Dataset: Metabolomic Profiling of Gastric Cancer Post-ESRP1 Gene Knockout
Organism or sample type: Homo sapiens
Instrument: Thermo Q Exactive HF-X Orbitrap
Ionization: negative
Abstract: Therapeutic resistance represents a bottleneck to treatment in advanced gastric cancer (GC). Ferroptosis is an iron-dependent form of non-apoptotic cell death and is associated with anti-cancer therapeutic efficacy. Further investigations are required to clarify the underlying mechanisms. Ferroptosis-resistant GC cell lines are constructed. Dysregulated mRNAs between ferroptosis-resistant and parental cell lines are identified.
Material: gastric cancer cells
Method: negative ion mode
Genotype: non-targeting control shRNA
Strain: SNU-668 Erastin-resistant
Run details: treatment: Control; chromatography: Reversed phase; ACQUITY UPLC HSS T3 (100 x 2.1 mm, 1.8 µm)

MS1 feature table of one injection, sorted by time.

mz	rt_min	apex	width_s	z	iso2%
344.7776	0.54	1.4e6	8	-	-
406.7777	0.54	1.0e6	5	-	-
392.8008	0.54	8.0e5	4	-	-
404.7330	0.54	7.3e5	8	-	-
466.7331	0.54	7.2e5	4	-	-
94.9416	0.54	6.3e5	7	-	-
382.7334	0.54	6.0e5	3	-	-
133.0190	0.54	5.8e5	2	-	-
422.7514	0.54	5.7e5	9	-	-
192.9693	0.54	5.1e5	4	-	-
332.7977	0.54	4.9e5	8	-	-
453.9111	0.54	4.9e5	2	-	-
290.9191	0.54	4.4e5	5	-	-
94.9077	0.54	4.3e5	4	-	-
212.9542	0.54	4.2e5	6	-	-
244.8344	0.54	4.0e5	8	-	-
424.7179	0.54	3.4e5	4	-	-
760.0782	0.54	2.9e5	2	-	-
332.8453	0.55	2.6e6	4	-	-
270.8454	0.55	2.1e6	8	-	-
330.8006	0.55	1.2e6	3	-	-
230.8575	0.55	1.2e6	9	-	-
408.7744	0.55	1.1e6	7	-	-
152.0223	0.55	9.4e5	5	-	-
108.0193	0.55	9.0e5	5	-	-
138.9137	0.55	8.3e5	11	-	-
292.8581	0.55	8.2e5	7	-	-
424.7488	0.55	7.4e5	11	-	-
364.7928	0.55	7.2e5	10	-	-
273.9708	0.55	6.3e5	7	-	-
250.9481	0.55	5.7e5	3	-	-
455.9076	0.55	5.3e5	2	-	-
370.8011	0.55	5.2e5	3	-	-
482.7073	0.55	5.1e5	8	-	-
72.9920	0.55	4.7e5	6	-	-
248.8632	0.55	4.3e5	10	-	-
436.6809	0.55	3.8e5	3	-	-
290.0056	0.55	3.5e5	2	-	-
214.8834	0.56	3.0e6	9	-	-
142.9741	0.56	2.8e6	12	-	-
348.8192	0.56	2.2e6	10	-	-
228.8604	0.56	1.8e6	9	-	-
272.8425	0.56	1.6e6	10	-	-
276.8839	0.56	1.5e6	6	-	-
350.8162	0.56	1.4e6	11	-	-
334.8418	0.56	1.2e6	9	-	-
197.9698	0.56	1.1e6	9	-	-
116.0342	0.56	7.5e5	7	-	-
238.0247	0.56	7.2e5	4	-	-
256.8763	0.56	7.2e5	4	-	-
390.8042	0.56	6.9e5	6	-	-
366.7901	0.56	6.8e5	7	-	-
468.7773	0.56	6.0e5	9	-	-
385.9636	0.56	5.6e5	3	-	-
428.7597	0.56	5.2e5	2	-	-
181.9653	0.56	5.1e5	3	-	-
250.8603	0.56	4.8e5	11	-	-
358.0179	0.56	4.3e5	3	-	-
459.9487	0.56	3.4e5	3	-	-
298.0695	0.56	3.3e5	3	-	-
254.9019	0.56	3.2e5	3	-	-
457.9524	0.57	9.5e5	4	-	-
160.0606	0.57	8.3e5	3	-	-
185.9932	0.57	8.0e5	5	-	-
199.0718	0.57	7.9e5	3	-	-
252.9048	0.57	6.9e5	8	-	-
288.1198	0.57	6.6e5	4	-	-
397.9491	0.57	6.2e5	4	-	-
396.8422	0.57	6.0e5	3	-	-
372.7980	0.57	5.7e5	5	-	-
229.0226	0.57	5.3e5	4	-	-
206.0486	0.57	5.2e5	3	-	-
80.9621	0.57	4.8e5	9	-	-
470.7753	0.57	4.6e5	4	-	-
199.9668	0.57	4.5e5	3	-	-
316.0118	0.57	4.3e5	10	-	-
267.9631	0.57	3.6e5	4	-	-
412.0307	0.57	3.4e5	4	-	-
173.0041	0.57	2.4e6	6	-	-
198.9172	0.57	2.3e6	6	-	-
290.8609	0.57	2.2e6	7	-	-
147.0289	0.57	2.1e6	5	-	-
92.0243	0.57	2.1e6	6	-	-
394.8452	0.57	1.4e6	5	-	-
190.9722	0.57	1.2e6	6	-	-
259.9704	0.57	1.2e6	4	-	-
408.9913	0.57	1.1e6	5	-	-
472.8188	0.57	1.0e6	3	-	-
237.9883	0.57	9.4e5	4	-	-
456.8453	0.57	8.8e5	4	-	-
136.0272	0.57	8.3e5	6	-	-
378.0118	0.57	7.9e5	4	-	-
187.0717	0.57	7.6e5	4	-	-
188.0557	0.57	6.8e5	3	-	-
112.0393	0.57	5.8e5	6	-	-
129.0183	0.57	5.0e5	6	-	-
399.9931	0.57	4.9e5	3	-	-
312.9482	0.57	4.6e5	3	-	-
188.9994	0.57	3.7e5	3	-	-
519.9516	0.57	3.2e5	2	-	-
